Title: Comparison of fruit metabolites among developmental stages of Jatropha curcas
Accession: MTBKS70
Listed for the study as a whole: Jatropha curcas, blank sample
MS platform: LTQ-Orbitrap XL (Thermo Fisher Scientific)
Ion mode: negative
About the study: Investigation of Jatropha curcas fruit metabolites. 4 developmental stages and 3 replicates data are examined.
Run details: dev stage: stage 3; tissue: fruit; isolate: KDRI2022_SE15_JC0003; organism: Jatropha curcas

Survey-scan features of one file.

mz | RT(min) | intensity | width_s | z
375.010 | 5.77 | 4.0e6 | 8 | 1
565.047 | 5.77 | 2.4e6 | 18 | 1
327.984 | 5.80 | 3.5e6 | 8 | 1
230.007 | 5.82 | 1.3e7 | 10 | 1
365.939 | 5.82 | 9.8e5 | 8 | -
134.943 | 5.82 | 8.7e5 | 10 | -
132.030 | 5.85 | 1.6e7 | 10 | 1
132.946 | 5.85 | 3.0e6 | 10 | -
307.007 | 5.85 | 9.8e5 | 10 | 1
243.038 | 5.88 | 3.2e6 | 7 | 1
145.062 | 5.88 | 2.7e6 | 7 | 1
181.038 | 5.88 | 1.9e6 | 7 | -
186.965 | 5.91 | 5.7e6 | 8 | 1
209.030 | 5.91 | 2.5e6 | 13 | 1
191.020 | 5.91 | 1.8e6 | 10 | 1
277.032 | 5.93 | 1.3e7 | 6 | 1
312.093 | 5.93 | 2.9e6 | 11 | 1
179.056 | 5.93 | 2.3e6 | 5 | -
325.125 | 5.93 | 1.8e6 | 8 | 1
355.088 | 5.93 | 1.7e6 | 8 | 1
457.095 | 5.93 | 1.5e6 | 6 | 1
215.033 | 5.96 | 7.3e7 | 10 | 1
395.096 | 5.96 | 4.9e6 | 8 | 1
291.048 | 5.96 | 1.8e6 | 8 | 1
354.109 | 5.96 | 9.9e5 | 6 | -
146.046 | 5.99 | 7.4e6 | 8 | 1
326.109 | 5.99 | 4.0e6 | 10 | 1
238.093 | 5.99 | 1.0e6 | 8 | -
179.056 | 6.01 | 2.0e7 | 5 | -
119.035 | 6.01 | 1.7e6 | 6 | -
101.024 | 6.01 | 1.6e6 | 5 | -
269.051 | 6.04 | 6.7e7 | 18 | 1
195.051 | 6.04 | 6.9e6 | 15 | 1
165.040 | 6.07 | 3.1e6 | 7 | -
143.035 | 6.07 | 1.6e6 | 8 | -
405.124 | 6.09 | 3.7e6 | 13 | 1
119.035 | 6.12 | 2.4e6 | 19 | 1
505.140 | 6.12 | 8.3e5 | 10 | 1
461.151 | 6.15 | 1.8e6 | 10 | 1
225.061 | 6.18 | 1.2e8 | 21 | 1
180.059 | 6.18 | 4.7e6 | 6 | 1
179.056 | 6.20 | 6.8e7 | 18 | 1
161.046 | 6.20 | 6.2e6 | 13 | 1
101.025 | 6.20 | 3.6e6 | 13 | 1
143.035 | 6.20 | 3.2e6 | 13 | 1
359.119 | 6.20 | 3.2e6 | 13 | 1
131.035 | 6.20 | 1.3e6 | 16 | -
165.040 | 6.23 | 1.7e7 | 8 | 1
417.125 | 6.23 | 6.9e6 | 13 | 1
237.061 | 6.23 | 5.3e6 | 13 | 1
113.025 | 6.23 | 2.8e6 | 19 | 1
225.065 | 6.23 | 1.1e6 | 19 | 1
149.046 | 6.23 | 1.1e6 | 19 | 1
345.104 | 6.25 | 8.2e6 | 10 | 1
382.135 | 6.28 | 8.6e6 | 8 | 1
202.072 | 6.28 | 6.8e6 | 8 | 1
528.165 | 6.28 | 6.2e6 | 13 | 1
135.030 | 6.28 | 5.2e6 | 5 | 1
399.025 | 6.28 | 3.7e6 | 14 | 1
242.052 | 6.28 | 1.2e6 | 8 | 1
161.046 | 6.31 | 6.1e6 | 14 | -
223.046 | 6.31 | 5.1e6 | 8 | 1
207.051 | 6.31 | 3.8e6 | 31 | -
544.188 | 6.31 | 3.5e6 | 8 | 1
315.093 | 6.33 | 2.1e7 | 8 | 1
439.085 | 6.33 | 1.7e6 | 11 | 1
579.177 | 6.33 | 1.2e6 | 9 | 1
377.085 | 6.36 | 3.0e6 | 21 | 1
690.218 | 6.36 | 2.0e6 | 10 | 1
781.201 | 6.36 | 8.7e5 | 10 | 1
135.030 | 6.39 | 3.2e7 | 6 | 1
719.201 | 6.39 | 2.5e6 | 20 | 1
271.067 | 6.39 | 1.9e6 | 6 | 1
477.145 | 6.41 | 3.9e7 | 11 | 1
819.261 | 6.41 | 5.0e6 | 8 | 1
1241.394 | 6.41 | 1.1e6 | 15 | 2
1070.337 | 6.41 | 1.0e6 | 15 | 2
1161.377 | 6.41 | 8.6e5 | 6 | 1
387.114 | 6.49 | 5.1e7 | 15 | 1
431.104 | 6.49 | 9.3e6 | 26 | 1
1025.340 | 6.49 | 3.7e6 | 12 | 1
1367.455 | 6.49 | 1.4e6 | 10 | 1
729.229 | 6.52 | 4.9e7 | 12 | 1
341.109 | 6.52 | 1.0e7 | 13 | 1
683.224 | 6.52 | 8.9e6 | 12 | 1
1071.345 | 6.52 | 3.1e6 | 12 | 1
561.077 | 6.52 | 1.9e6 | 13 | 1
119.035 | 6.52 | 8.5e5 | 65 | -
773.219 | 6.58 | 1.6e6 | 10 | 1
359.119 | 6.61 | 1.1e6 | 8 | 1
875.287 | 6.63 | 5.5e6 | 8 | 1
768.137 | 6.63 | 1.6e6 | 11 | 1
533.171 | 6.66 | 4.3e7 | 11 | 1
505.176 | 6.66 | 4.8e6 | 8 | 1
426.021 | 6.66 | 2.6e6 | 23 | 1
1037.339 | 6.66 | 1.0e6 | 8 | 1
383.119 | 6.68 | 7.1e7 | 9 | 1
695.224 | 6.68 | 3.9e6 | 9 | 1
281.051 | 6.68 | 3.7e6 | 16 | 1
191.056 | 6.71 | 6.8e7 | 9 | 1
179.056 | 6.73 | 2.1e7 | 9 | 1
421.075 | 6.73 | 9.2e5 | 9 | 1
191.056 | 6.76 | 4.5e7 | 6 | -
371.119 | 6.76 | 1.1e7 | 16 | 1
521.171 | 6.76 | 1.9e6 | 8 | 1
670.219 | 6.76 | 1.0e6 | 8 | 1
415.109 | 6.79 | 7.7e6 | 11 | 1
328.103 | 6.79 | 1.7e6 | 6 | -
161.045 | 6.84 | 2.5e6 | 7 | -
251.040 | 6.84 | 2.5e6 | 17 | 1
269.051 | 6.87 | 3.2e6 | 15 | 1
223.046 | 6.87 | 3.0e6 | 15 | 1
742.066 | 6.87 | 2.6e6 | 10 | 1
173.009 | 6.87 | 2.1e6 | 22 | 1
205.035 | 6.87 | 1.8e6 | 17 | 1
313.041 | 6.87 | 1.4e6 | 12 | 1
572.154 | 6.87 | 1.2e6 | 14 | 1
219.014 | 6.87 | 9.3e5 | 24 | 1
129.019 | 6.87 | 9.2e5 | 20 | 1
399.025 | 6.87 | 8.9e5 | 15 | 1
443.014 | 6.87 | 8.4e5 | 12 | 1
528.164 | 6.90 | 1.4e6 | 15 | 1
173.093 | 6.93 | 2.9e6 | 5 | 1
149.045 | 6.93 | 2.2e6 | 7 | -
353.156 | 6.93 | 1.4e6 | 7 | 1
397.146 | 6.93 | 1.1e6 | 7 | 1
433.119 | 6.93 | 9.3e5 | 9 | 1
209.066 | 6.95 | 1.0e7 | 9 | 1
389.129 | 6.95 | 1.8e6 | 7 | 1
551.182 | 6.95 | 8.8e5 | 9 | 1
179.056 | 6.98 | 2.2e7 | 31 | -
348.102 | 6.98 | 1.9e6 | 19 | -
401.093 | 6.98 | 1.9e6 | 9 | 1
359.119 | 6.98 | 1.2e6 | 7 | -
329.108 | 7.01 | 1.0e6 | 7 | -
521.171 | 7.01 | 9.4e5 | 9 | 1
341.072 | 7.04 | 4.1e6 | 5 | 1
237.025 | 7.04 | 3.9e6 | 7 | 1
371.082 | 7.04 | 3.6e6 | 9 | 1
540.128 | 7.04 | 2.5e6 | 7 | -
281.014 | 7.04 | 2.4e6 | 7 | 1
383.046 | 7.04 | 2.0e6 | 5 | -
383.082 | 7.04 | 1.4e6 | 10 | 1
226.996 | 7.04 | 1.1e6 | 7 | -
549.166 | 7.04 | 1.1e6 | 7 | 1
133.013 | 7.04 | 9.8e5 | 7 | -
357.103 | 7.04 | 9.4e5 | 10 | -
491.161 | 7.04 | 8.3e5 | 9 | -
323.028 | 7.07 | 2.2e6 | 7 | 1
336.057 | 7.07 | 1.9e6 | 5 | -
144.030 | 7.07 | 1.4e6 | 5 | -
515.054 | 7.07 | 1.2e6 | 5 | -
473.150 | 7.07 | 1.1e6 | 7 | 1
325.041 | 7.10 | 4.1e6 | 7 | 1
469.119 | 7.10 | 2.3e6 | 7 | 1
643.171 | 7.10 | 2.1e6 | 7 | 1
337.077 | 7.10 | 1.6e6 | 7 | 1
637.182 | 7.10 | 1.2e6 | 8 | 1
723.218 | 7.10 | 9.7e5 | 7 | -
133.014 | 7.13 | 8.7e7 | 7 | 1
267.035 | 7.13 | 5.7e6 | 12 | 1
191.019 | 7.13 | 3.8e6 | 7 | 1
134.017 | 7.13 | 3.7e6 | 12 | -
455.103 | 7.13 | 1.8e6 | 7 | -
777.192 | 7.13 | 1.7e6 | 7 | 1
857.240 | 7.13 | 1.4e6 | 7 | 1
796.121 | 7.13 | 1.1e6 | 7 | -
173.045 | 7.13 | 8.3e5 | 10 | -
611.143 | 7.15 | 2.2e6 | 12 | 1
133.014 | 7.21 | 5.9e7 | 13 | -
475.129 | 7.24 | 1.5e6 | 25 | 1
304.991 | 7.27 | 1.6e6 | 19 | 1
161.045 | 7.32 | 2.6e6 | 31 | -
101.024 | 7.41 | 1.5e6 | 62 | 1
145.014 | 7.46 | 3.1e6 | 17 | 1
160.956 | 7.49 | 9.6e5 | 24 | -
133.014 | 7.58 | 1.9e7 | 9 | -
179.056 | 7.61 | 1.5e7 | 26 | -
133.014 | 7.72 | 2.0e7 | 10 | -
133.014 | 7.78 | 2.3e7 | 14 | 1
115.004 | 7.86 | 1.9e6 | 36 | -
179.056 | 7.98 | 1.4e7 | 91 | -
161.045 | 8.01 | 2.4e6 | 24 | -
133.014 | 8.03 | 1.7e7 | 16 | -
160.956 | 8.30 | 1.3e6 | 49 | -
173.045 | 8.30 | 8.6e5 | 35 | 1
161.045 | 8.33 | 2.5e6 | 70 | -
203.019 | 8.36 | 2.9e6 | 27 | 1
225.061 | 8.39 | 2.9e7 | 182 | 1
219.051 | 8.39 | 8.8e5 | 35 | -
528.164 | 8.51 | 1.7e6 | 51 | -
399.024 | 8.51 | 8.6e5 | 54 | 1
160.956 | 8.59 | 1.4e6 | 59 | -
111.009 | 8.86 | 2.5e6 | 9 | 1
191.019 | 8.91 | 2.8e7 | 24 | 1
383.046 | 8.94 | 1.7e6 | 19 | 1
1021.344 | 8.97 | 8.3e5 | 22 | -
161.045 | 9.25 | 2.4e6 | 40 | -
528.164 | 9.46 | 1.2e6 | 32 | 1
348.101 | 9.49 | 5.7e6 | 40 | 1
